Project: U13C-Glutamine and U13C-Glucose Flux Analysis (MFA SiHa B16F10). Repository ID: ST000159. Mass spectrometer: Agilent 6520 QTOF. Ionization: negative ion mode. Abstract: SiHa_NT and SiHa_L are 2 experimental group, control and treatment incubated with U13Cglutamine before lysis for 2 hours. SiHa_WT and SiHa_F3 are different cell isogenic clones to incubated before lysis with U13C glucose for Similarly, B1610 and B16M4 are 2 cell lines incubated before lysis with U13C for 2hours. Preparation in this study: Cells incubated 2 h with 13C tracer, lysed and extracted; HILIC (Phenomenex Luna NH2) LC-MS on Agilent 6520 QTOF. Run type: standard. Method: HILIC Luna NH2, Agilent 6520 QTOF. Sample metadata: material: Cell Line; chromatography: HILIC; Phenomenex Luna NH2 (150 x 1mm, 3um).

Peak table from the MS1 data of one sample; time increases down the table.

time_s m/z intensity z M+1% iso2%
1810 416.266 8.1e2 - - -
1810 433.287 7.4e2 - - -
1810 447.270 7.3e2 - - -
1811 465.144 1.6e3 - - -
1812 691.974 8.7e2 - - -
1812 413.874 7.7e2 - - -
1813 176.928 7.7e2 - - -
1814 253.019 1.5e3 - - -
1815 361.186 9.3e2 - - -
1815 254.905 9.1e2 - - -
1815 115.076 8.5e2 - - -
1815 443.132 8.0e2 - - -
1815 263.099 7.8e2 - - -
1816 285.046 1.5e3 - - -
1816 312.902 1.0e3 - - -
1817 354.855 1.0e3 - - -
1817 473.285 7.6e2 - - -
1818 120.035 1.8e3 - - -
1818 294.891 9.8e2 - - -
1819 261.124 7.4e2 - - -
1820 193.056 1.8e3 - - -
1820 194.931 1.7e3 - - -
1820 334.144 1.2e3 - - -
1820 727.995 7.4e2 - - -
1821 267.145 1.2e3 - - -
1822 192.069 1.2e3 - - -
1822 141.015 8.1e2 - - -
1823 171.140 8.7e2 - - -
1824 134.972 9.1e2 - - -
1824 265.006 8.8e2 - - -
1824 291.102 8.1e2 - - -
1826 286.099 8.9e2 - - -
1826 443.127 8.4e2 - - -
1826 361.190 8.2e2 - - -
1827 326.032 1.1e3 - - -
1827 514.947 9.1e2 - - -
1827 257.925 8.5e2 - - -
1828 440.873 7.9e2 - - -
1829 194.927 1.7e3 - - -
1829 234.922 1.7e3 - - -
